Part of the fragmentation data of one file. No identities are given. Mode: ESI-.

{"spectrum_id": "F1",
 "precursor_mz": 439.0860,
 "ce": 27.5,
 "mz": [78.9576, 96.9682],
 "I": [42, 100]}

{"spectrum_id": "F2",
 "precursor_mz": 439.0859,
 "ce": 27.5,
 "mz": [78.9576, 96.9591, 96.9682, 439.0865],
 "I": [41, 13, 100, 2]}

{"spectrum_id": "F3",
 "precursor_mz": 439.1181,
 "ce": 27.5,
 "mz": [59.0123, 96.9587, 192.9582, 334.0776, 341.1521, 379.0990, 380.0811, 424.0710, 439.1169],
 "I": [3, 100, 3, 2, 7, 8, 11, 2, 5]}

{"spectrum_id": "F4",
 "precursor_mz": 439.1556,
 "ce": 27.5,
 "mz": [59.0123, 75.9017, 96.9586, 104.9658, 109.0282, 137.0231, 140.8525, 192.9586, 195.0809, 210.0676, 211.0767, 213.0923, 226.0632, 315.1016, 317.1191, 329.1188, 406.1526, 421.1423, 439.1538],
 "I": [5, 2, 9, 2, 4, 6, 2, 5, 4, 4, 3, 2, 2, 6, 4, 3, 2, 4, 100]}

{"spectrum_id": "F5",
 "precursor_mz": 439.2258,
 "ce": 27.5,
 "mz": [59.0124, 64.0699, 110.1298, 121.0282, 192.9576, 217.0030, 225.0561, 314.7361, 319.6702],
 "I": [100, 7, 9, 15, 13, 15, 15, 12, 11]}

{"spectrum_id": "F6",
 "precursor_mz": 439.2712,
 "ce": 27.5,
 "mz": [145.1044, 164.0291, 196.0197, 277.1638, 278.1706, 310.1609],
 "I": [100, 4, 2, 2, 2, 5]}

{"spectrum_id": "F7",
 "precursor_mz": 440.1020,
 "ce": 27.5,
 "mz": [59.0125, 61.9870, 79.9561, 96.9587, 250.8946, 294.0813, 308.0981, 334.0772, 336.0918, 364.1171, 370.6567, 380.0816, 384.8270, 424.0720],
 "I": [3, 17, 5, 100, 2, 3, 3, 4, 3, 3, 2, 42, 2, 3]}

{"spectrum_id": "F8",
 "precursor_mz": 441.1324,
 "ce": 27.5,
 "mz": [59.0123, 61.9869, 70.9888, 71.0126, 96.9586, 150.0045, 205.8705, 217.0032, 313.7275, 328.4037, 412.1630, 423.0713],
 "I": [100, 65, 36, 42, 86, 50, 50, 69, 51, 51, 59, 66]}

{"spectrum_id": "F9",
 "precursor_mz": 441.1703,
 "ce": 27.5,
 "mz": [70.0284, 71.0488, 87.0549, 99.0438, 116.0703, 119.0489, 130.0320, 146.0811, 147.0584, 163.0390, 217.1189, 277.1227, 278.1258, 373.1033],
 "I": [9, 15, 6, 5, 3, 79, 9, 83, 5, 3, 18, 100, 2, 3]}

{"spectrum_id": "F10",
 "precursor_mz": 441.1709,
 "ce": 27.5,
 "mz": [58.9936, 59.0123, 61.9869, 69.9208, 93.0331, 109.0279, 119.0489, 121.0280, 167.9985, 174.9911, 181.0654, 194.9267, 195.0808, 211.0754, 213.0916, 217.0026, 244.0748, 299.1084, 301.1232, 319.1346, 359.0148, 389.9970, 423.1610, 441.1707],
 "I": [2, 10, 4, 2, 4, 5, 5, 5, 2, 2, 4, 2, 60, 3, 21, 8, 2, 3, 3, 24, 4, 2, 5, 100]}

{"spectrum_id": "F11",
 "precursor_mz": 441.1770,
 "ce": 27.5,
 "mz": [57.0332, 59.0124, 71.0124, 73.0280, 81.0333, 83.0123, 85.0281, 89.0230, 96.9585, 99.0437, 101.0230, 113.0229, 119.0336, 123.0440, 125.0232, 143.0341, 161.0444, 179.0555, 217.0031, 297.1353, 339.1438, 441.1798],
 "I": [96, 100, 22, 13, 3, 4, 4, 26, 3, 90, 42, 10, 11, 5, 27, 6, 8, 7, 2, 4, 2, 2]}

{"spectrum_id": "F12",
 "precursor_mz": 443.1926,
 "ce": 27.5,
 "mz": [59.0124, 71.0124, 72.9918, 73.0282, 74.0231, 83.0125, 85.0281, 87.0072, 89.0229, 95.0124, 96.9588, 99.0076, 99.0550, 101.0230, 113.0231, 119.0336, 128.0342, 143.0448, 161.0446, 170.0278, 179.0441, 189.1276, 219.1382, 254.0782, 272.0880, 306.0773, 341.1078, 443.1924],
 "I": [36, 21, 1, 4, 1, 4, 9, 1, 18, 2, 1, 1, 1, 21, 10, 7, 4, 6, 2, 1, 1, 1, 1, 2, 3, 7, 2, 100]}

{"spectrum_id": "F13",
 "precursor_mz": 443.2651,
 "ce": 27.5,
 "mz": [59.0123, 249.1859, 250.1892, 325.1846],
 "I": [3, 100, 4, 4]}

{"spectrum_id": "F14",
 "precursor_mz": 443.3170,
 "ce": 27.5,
 "mz": [59.0124, 69.0331, 94.0235, 109.0645, 113.0231, 131.0338, 160.8409, 255.2332, 311.2736, 327.2675, 341.2843, 343.3001, 355.3021, 365.2860, 371.2921, 371.3330, 383.2960, 399.3271, 400.3304, 443.3166],
 "I": [4, 56, 2, 26, 45, 2, 3, 8, 3, 5, 15, 16, 6, 7, 4, 4, 40, 100, 5, 43]}

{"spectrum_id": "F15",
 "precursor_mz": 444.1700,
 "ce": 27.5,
 "mz": [61.9868, 71.0488, 80.0492, 82.0284, 83.0124, 83.0488, 96.0440, 98.0233, 98.0596, 108.0442, 120.0111, 124.0391, 126.0549, 127.0026, 140.0163, 142.0501, 152.0341, 168.0294, 170.0447, 196.0245, 202.0172, 214.0355, 229.1266, 230.0123, 248.0231, 269.0461, 426.1596, 444.1700],
 "I": [3, 5, 5, 6, 6, 6, 6, 31, 7, 15, 5, 16, 10, 4, 4, 6, 24, 15, 18, 100, 22, 22, 4, 11, 29, 14, 4, 11]}

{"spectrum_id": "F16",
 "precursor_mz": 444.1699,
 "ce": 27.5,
 "mz": [71.0489, 80.0491, 82.0284, 83.0124, 83.0488, 96.0440, 98.0234, 98.0600, 108.0441, 120.0111, 124.0390, 126.0548, 127.0024, 140.0164, 142.0499, 152.0341, 168.0294, 170.0452, 196.0245, 197.0276, 202.0175, 214.0353, 229.1267, 230.0127, 248.0233, 269.0453, 426.1593, 444.1703],
 "I": [6, 4, 8, 4, 7, 6, 34, 7, 16, 3, 18, 11, 5, 5, 5, 21, 17, 17, 100, 3, 20, 19, 4, 11, 31, 10, 4, 9]}

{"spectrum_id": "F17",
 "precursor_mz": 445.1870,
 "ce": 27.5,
 "mz": [59.0124],
 "I": [100]}

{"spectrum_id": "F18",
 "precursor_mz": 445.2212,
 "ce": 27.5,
 "mz": [57.0332, 59.0125, 71.0123, 75.0077, 85.0280, 86.9296, 89.0231, 96.9590, 99.0439, 101.0230, 113.0231, 132.8875, 205.1228, 226.9197, 269.0461, 285.0395, 317.1656, 317.1967, 335.2076, 445.2205],
 "I": [7, 100, 19, 4, 7, 4, 18, 10, 15, 10, 14, 4, 9, 5, 11, 9, 6, 31, 91, 63]}

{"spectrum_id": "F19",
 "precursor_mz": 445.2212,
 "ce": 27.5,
 "mz": [59.0124, 90.0482, 96.9587, 128.0342, 137.0230, 139.0390, 165.1898, 245.0815, 269.0456, 317.1967, 335.2076, 336.2080, 386.2235, 407.1322, 409.1422, 409.2457, 445.2213],
 "I": [7, 2, 7, 4, 4, 14, 3, 35, 18, 32, 100, 5, 3, 17, 3, 4, 90]}

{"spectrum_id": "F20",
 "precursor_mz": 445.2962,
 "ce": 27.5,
 "mz": [59.0122, 69.0331, 85.0271, 88.9149, 93.0333, 96.9584, 109.0645, 113.0236, 157.8424, 269.0457, 289.2542, 291.0266, 325.1821, 329.2849, 357.3156, 383.2959, 401.3060, 445.2961],
 "I": [8, 6, 3, 3, 3, 4, 68, 5, 3, 15, 6, 4, 3, 34, 14, 12, 59, 100]}

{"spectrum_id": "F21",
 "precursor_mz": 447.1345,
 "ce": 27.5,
 "mz": [62.9626, 78.9576, 96.9681, 148.9998, 158.9243, 179.0105, 205.1593, 417.1250, 431.1037, 447.1345],
 "I": [1, 41, 3, 21, 2, 3, 2, 1, 3, 100]}

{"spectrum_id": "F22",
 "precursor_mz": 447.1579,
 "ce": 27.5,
 "mz": [59.0125, 92.0253, 97.0431, 106.0408, 107.0489, 108.0207, 121.0283, 182.0734, 183.0805, 195.0806, 196.0887, 197.0963, 210.0681, 211.0760, 235.0739, 238.0627, 250.0603, 265.0493, 289.1234, 311.1056, 312.1124, 317.1185, 339.1007, 340.1081, 341.1115, 372.0980, 373.1019, 447.1581],
 "I": [1, 1, 1, 3, 1, 1, 10, 3, 1, 1, 4, 1, 3, 7, 9, 1, 1, 1, 5, 15, 4, 2, 5, 20, 2, 18, 1, 100]}

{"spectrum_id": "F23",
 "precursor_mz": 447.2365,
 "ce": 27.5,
 "mz": [59.0123, 69.0331, 71.0123, 78.9575, 87.0437, 95.0488, 97.0645, 111.0801, 149.1325, 152.9944, 179.1430, 223.1701, 251.1650, 252.1735, 260.1037, 277.2176, 284.1624, 293.2124, 293.2472, 303.2332, 306.1374, 318.1351, 321.2436, 322.2470, 343.2134, 350.1346, 365.2334, 387.2063],
 "I": [7, 3, 3, 3, 10, 14, 3, 3, 3, 3, 3, 9, 15, 5, 4, 5, 14, 3, 3, 8, 6, 3, 100, 3, 4, 21, 25, 10]}

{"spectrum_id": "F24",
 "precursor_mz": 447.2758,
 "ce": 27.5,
 "mz": [59.0124, 115.0388],
 "I": [100, 5]}

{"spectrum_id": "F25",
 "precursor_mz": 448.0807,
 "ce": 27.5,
 "mz": [59.0124, 75.0072, 106.0649, 117.0177, 132.0446, 134.0601, 144.0441, 145.0522, 146.0600, 158.0601, 173.0469, 174.0550, 200.0708, 202.0500, 220.0768, 252.1019, 268.0980, 280.0982, 296.0927, 306.1136, 308.0928, 309.0959, 310.1081, 338.1033, 350.1040, 368.1143, 382.0925, 412.1036],
 "I": [4, 4, 4, 3, 3, 3, 5, 4, 69, 5, 3, 32, 4, 18, 2, 3, 7, 2, 8, 2, 100, 4, 3, 7, 5, 6, 5, 16]}

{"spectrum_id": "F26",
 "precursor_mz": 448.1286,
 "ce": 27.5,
 "mz": [57.0332, 59.0124, 61.9869, 69.0332, 71.0124, 73.0281, 79.0539, 81.0330, 83.0124, 85.0281, 89.0230, 97.0644, 99.0438, 101.0230, 113.0231, 113.0594, 119.0335, 123.0439, 125.0232, 131.0338, 141.0546, 143.0338, 149.0445, 153.0546, 161.0445, 179.0558, 221.0662, 448.1310],
 "I": [100, 88, 3, 2, 33, 36, 2, 4, 12, 6, 24, 2, 96, 61, 21, 6, 9, 23, 44, 3, 5, 7, 6, 4, 11, 5, 2, 4]}

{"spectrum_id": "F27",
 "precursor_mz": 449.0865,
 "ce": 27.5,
 "mz": [96.9587, 170.0448, 351.1196],
 "I": [100, 3, 2]}

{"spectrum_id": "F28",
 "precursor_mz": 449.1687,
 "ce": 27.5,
 "mz": [96.9587, 351.2026],
 "I": [100, 9]}

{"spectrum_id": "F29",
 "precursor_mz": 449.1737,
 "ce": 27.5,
 "mz": [59.0122, 61.9869, 65.8911, 88.9507, 121.0284, 214.0641, 226.0049, 271.1329],
 "I": [100, 32, 19, 22, 28, 31, 24, 33]}

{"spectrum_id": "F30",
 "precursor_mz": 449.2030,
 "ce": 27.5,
 "mz": [57.0332, 59.0124, 61.9867, 71.0124, 73.0280, 83.0123, 85.0237, 85.0279, 95.0125, 99.0073, 99.0438, 101.0230, 113.0228, 125.0231, 135.0439, 143.0341, 151.0026, 159.0287, 161.0445, 226.2419, 270.7775, 287.0557, 305.1609, 347.1715, 408.0755, 449.2034],
 "I": [82, 100, 3, 20, 11, 5, 2, 16, 3, 3, 97, 44, 13, 35, 5, 3, 5, 3, 16, 3, 2, 5, 32, 9, 3, 7]}

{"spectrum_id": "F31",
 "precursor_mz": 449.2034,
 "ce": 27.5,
 "mz": [57.0332, 59.0124, 71.0124, 85.0279, 89.0230, 99.0438, 101.0230, 113.0230, 119.0337, 125.0230, 128.0339, 165.1276, 207.1382, 209.1177, 225.1496, 251.1285, 269.1396, 270.1427, 305.1594, 449.2031],
 "I": [12, 74, 16, 5, 14, 21, 12, 6, 5, 4, 2, 4, 9, 27, 6, 6, 100, 3, 3, 63]}

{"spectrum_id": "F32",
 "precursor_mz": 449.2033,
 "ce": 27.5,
 "mz": [57.0332, 59.0124, 60.0160, 71.0124, 73.0281, 80.0594, 83.0123, 85.0281, 89.0232, 96.9591, 99.0073, 99.0438, 101.0231, 110.1338, 113.0234, 125.0231, 128.0339, 161.0448, 163.7996, 178.8554, 305.1606, 347.1702, 383.2914, 449.2004],
 "I": [86, 100, 3, 18, 6, 3, 4, 13, 8, 5, 3, 77, 38, 3, 7, 29, 4, 10, 3, 4, 32, 9, 4, 16]}

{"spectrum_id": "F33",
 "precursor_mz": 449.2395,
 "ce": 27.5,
 "mz": [57.0332, 59.0124, 61.9868, 64.8996, 71.0123, 73.0279, 83.0124, 85.0281, 99.0074, 99.0437, 101.0230, 101.1233, 113.0228, 125.0231, 143.0343, 161.0448, 305.1968, 347.2073, 449.2372],
 "I": [90, 82, 3, 2, 16, 10, 4, 13, 3, 100, 44, 2, 8, 25, 3, 11, 43, 7, 18]}

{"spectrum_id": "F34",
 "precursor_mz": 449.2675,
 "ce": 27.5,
 "mz": [57.0331, 59.0124, 83.0124, 101.0234, 115.9200, 157.0496, 175.0610, 255.2330, 256.2363, 413.2908],
 "I": [4, 8, 42, 2, 3, 19, 3, 100, 3, 33]}

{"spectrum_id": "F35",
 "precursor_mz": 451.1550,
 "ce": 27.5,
 "mz": [59.0123, 61.9868, 71.0123, 74.9609, 86.0543, 117.0029, 121.0277, 126.1073, 224.0484, 287.2214, 309.2072, 329.0818, 351.1371, 354.0547, 369.1599, 391.1343, 391.1956, 407.1299, 415.2465, 435.1229, 436.1316, 451.1551],
 "I": [5, 6, 3, 2, 3, 16, 6, 3, 3, 6, 6, 5, 4, 4, 4, 4, 12, 5, 6, 12, 71, 100]}

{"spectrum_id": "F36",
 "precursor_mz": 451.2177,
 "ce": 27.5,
 "mz": [57.0332, 59.0124, 71.0124, 73.0281, 81.0331, 83.0124, 85.0281, 99.0074, 99.0438, 101.0230, 113.0231, 125.0231, 143.0342, 161.0443, 307.1764, 349.1878, 451.2190],
 "I": [95, 100, 16, 8, 2, 6, 11, 3, 100, 46, 9, 31, 4, 7, 30, 8, 10]}

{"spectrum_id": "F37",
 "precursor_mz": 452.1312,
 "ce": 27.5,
 "mz": [61.9869, 104.0492, 108.0441, 120.0442, 132.0443, 138.0549, 148.0393, 150.0551, 168.0656, 176.0344, 188.0346, 208.0611, 265.0981, 289.1193, 313.1197, 327.0996, 341.1129, 357.1094, 358.1124, 389.1357, 390.1383],
 "I": [100, 6, 8, 48, 50, 7, 7, 15, 35, 16, 2, 10, 3, 4, 18, 4, 2, 60, 3, 96, 5]}

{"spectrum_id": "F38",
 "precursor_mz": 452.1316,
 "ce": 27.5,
 "mz": [61.9869, 96.9589, 104.0493, 108.0442, 120.0442, 132.0443, 138.0548, 148.0393, 150.0546, 168.0658, 176.0345, 190.0508, 208.0604, 265.0984, 289.1192, 295.1089, 313.1198, 327.0970, 357.1096, 358.1113, 371.1263, 389.1358, 390.1399],
 "I": [100, 3, 4, 5, 43, 44, 5, 5, 11, 25, 13, 2, 5, 4, 4, 2, 18, 3, 72, 3, 3, 62, 2]}

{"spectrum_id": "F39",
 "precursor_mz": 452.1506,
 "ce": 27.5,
 "mz": [65.9971, 93.0331, 105.0206, 107.0489, 118.0285, 121.0282, 122.0237, 133.0159, 142.0650, 143.0490, 169.0650, 170.0600, 194.0605, 196.0760, 197.0618, 210.0549, 211.0602, 212.0692, 224.0712, 228.0795, 238.0505, 239.0583, 240.0659, 255.0533, 344.0948, 424.1559, 425.1401, 452.1507],
 "I": [4, 3, 1, 8, 1, 23, 1, 2, 3, 2, 1, 1, 1, 2, 1, 4, 1, 2, 5, 1, 7, 10, 3, 2, 1, 2, 3, 100]}

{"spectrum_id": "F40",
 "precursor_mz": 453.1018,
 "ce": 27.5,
 "mz": [78.9576, 110.9839],
 "I": [93, 100]}

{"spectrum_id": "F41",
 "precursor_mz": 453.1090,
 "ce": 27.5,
 "mz": [58.0283, 74.0234, 79.0538, 81.0333, 83.0488, 86.0233, 96.9588, 99.0550, 107.0489, 121.0282, 122.0361, 125.0595, 128.0341, 137.0232, 143.0451, 146.0237, 146.0440, 150.0311, 151.0390, 169.0497, 179.0452, 180.0116, 210.0880, 229.0866, 254.0782, 272.0892, 273.0769, 435.1298],
 "I": [5, 12, 7, 8, 15, 9, 13, 17, 65, 24, 36, 51, 46, 5, 61, 17, 6, 5, 16, 34, 10, 28, 11, 76, 21, 79, 66, 100]}

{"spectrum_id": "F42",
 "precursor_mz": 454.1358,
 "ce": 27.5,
 "mz": [61.9869],
 "I": [100]}

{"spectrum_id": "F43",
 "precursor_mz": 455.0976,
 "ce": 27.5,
 "mz": [78.9576, 96.9682, 138.9790, 199.0007, 212.0824, 213.0165, 241.0730, 255.0887, 455.0976],
 "I": [79, 100, 4, 12, 5, 10, 5, 8, 22]}

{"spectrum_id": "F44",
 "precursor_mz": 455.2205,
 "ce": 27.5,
 "mz": [78.9576, 96.9682, 150.9792, 152.9947, 171.0054, 455.2222],
 "I": [63, 6, 2, 100, 3, 7]}

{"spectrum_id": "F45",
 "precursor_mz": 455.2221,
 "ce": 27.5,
 "mz": [78.9576, 96.9683, 152.9948, 171.0053, 455.2231],
 "I": [56, 6, 100, 4, 3]}

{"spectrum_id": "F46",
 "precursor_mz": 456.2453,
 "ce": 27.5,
 "mz": [61.9869],
 "I": [100]}

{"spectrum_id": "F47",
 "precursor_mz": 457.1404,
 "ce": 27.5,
 "mz": [57.0332, 58.0284, 59.0124, 71.0123, 73.0281, 74.0233, 86.0233, 87.0548, 89.0230, 99.0550, 101.0231, 113.0229, 128.0341, 135.0550, 139.9926, 143.0451, 146.0446, 150.0550, 154.0086, 166.0978, 179.0438, 184.0429, 210.0877, 254.0782, 272.0891, 273.0911, 313.1145, 355.1264],
 "I": [5, 8, 9, 6, 4, 15, 9, 4, 8, 17, 6, 3, 46, 3, 5, 66, 6, 5, 4, 3, 9, 51, 12, 23, 100, 3, 13, 4]}

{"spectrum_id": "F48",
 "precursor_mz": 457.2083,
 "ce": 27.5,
 "mz": [57.0332, 59.0124, 61.9869, 71.0124, 73.0280, 83.0124, 85.0281, 89.0230, 95.0123, 96.9591, 99.0070, 99.0438, 101.0230, 113.0231, 125.0233, 143.0340, 145.1023, 161.0445, 174.9914, 217.0024, 313.1657, 355.1763, 361.7250, 374.9921, 457.2060],
 "I": [99, 100, 2, 22, 9, 4, 13, 3, 2, 2, 2, 94, 45, 11, 26, 5, 2, 10, 5, 17, 35, 4, 2, 9, 7]}

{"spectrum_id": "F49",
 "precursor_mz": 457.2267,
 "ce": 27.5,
 "mz": [99.9245, 100.9322, 115.9194, 116.9273, 172.9542, 421.1142, 457.2274],
 "I": [5, 20, 100, 8, 6, 3, 5]}

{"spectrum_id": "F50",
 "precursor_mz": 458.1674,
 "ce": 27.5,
 "mz": [57.0332, 59.0124, 71.0124, 73.0281, 83.0125, 87.0073, 89.0230, 96.9586, 99.0437, 101.0230, 113.0230, 119.0348, 124.0757, 125.0230, 132.0441, 134.0597, 136.0755, 150.0551, 152.0706, 296.1148, 314.1247, 315.1284, 356.1352, 357.1400, 396.1659, 458.1660],
 "I": [48, 18, 8, 4, 2, 4, 4, 2, 12, 19, 3, 2, 9, 4, 5, 13, 14, 3, 92, 5, 100, 5, 57, 3, 22, 5]}

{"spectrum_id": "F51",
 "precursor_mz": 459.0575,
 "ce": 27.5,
 "mz": [57.0330, 59.0124, 65.0018, 71.0123, 85.0281, 92.9968, 96.9587, 99.0436, 113.0231, 117.0333, 120.9921, 125.0232, 135.0076, 136.9869, 161.0234, 163.0025, 183.0443, 187.0392, 211.0395, 227.0350, 255.0299, 256.0330, 283.0250, 284.0300],
 "I": [3, 6, 4, 2, 5, 5, 14, 3, 6, 21, 3, 2, 2, 5, 26, 5, 4, 16, 3, 2, 53, 2, 100, 5]}

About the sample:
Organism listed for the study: Marchantia polymorpha
Instrument: Q Exactive
Dataset: Reference metabolome of Marchantia polymorpha, several tissues, redundant spectra removed
